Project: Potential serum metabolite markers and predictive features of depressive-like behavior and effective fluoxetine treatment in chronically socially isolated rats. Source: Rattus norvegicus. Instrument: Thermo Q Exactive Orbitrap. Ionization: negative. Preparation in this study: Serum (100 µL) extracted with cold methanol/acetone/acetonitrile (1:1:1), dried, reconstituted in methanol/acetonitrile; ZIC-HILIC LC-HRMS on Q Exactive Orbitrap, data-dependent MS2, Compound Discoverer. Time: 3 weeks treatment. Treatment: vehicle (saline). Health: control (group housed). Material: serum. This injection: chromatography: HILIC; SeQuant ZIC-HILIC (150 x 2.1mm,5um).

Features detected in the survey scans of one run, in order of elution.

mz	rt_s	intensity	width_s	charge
155.0473	347	5.6e4	24	-
507.1647	347	5.0e4	13	-
470.3482	347	4.8e4	13	-
807.4325	347	3.1e4	13	-
472.3649	347	2.2e4	13	-
260.0772	347	1.9e4	20	-
216.0566	347	1.5e4	67	-
139.0161	347	1.2e4	67	-
232.9764	350	4.8e5	13	1
129.0570	350	3.4e5	47	-
173.0576	350	3.3e5	20	1
308.1173	350	2.4e5	33	1
619.2721	350	1.5e5	13	1
282.1345	350	1.5e5	17	1
206.0827	350	1.2e5	17	-
208.0621	350	8.0e4	20	-
235.0687	350	7.4e4	13	-
653.2567	350	7.1e4	13	-
157.0377	350	6.6e4	13	-
144.0830	350	5.3e4	17	-
186.0931	350	4.9e4	17	-
109.0308	350	4.0e4	23	-
263.0230	350	3.1e4	17	-
432.1511	350	2.1e4	13	-
311.0771	350	1.6e4	13	-
164.0728	350	1.6e4	17	-
291.1584	350	1.5e4	13	-
517.2835	350	1.3e4	17	-
157.0516	350	9.1e3	47	-
126.9372	354	3.3e5	20	-
103.0411	354	2.9e5	34	-
389.1202	354	2.6e5	17	1
336.1518	354	1.7e5	17	-
96.0099	354	1.2e5	103	-
502.1566	354	1.1e5	17	1
146.0293	354	7.9e4	59	-
362.1013	354	6.8e4	17	-
93.0101	354	4.3e4	30	-
255.2330	354	3.7e4	13	-
364.0168	354	3.6e4	17	-
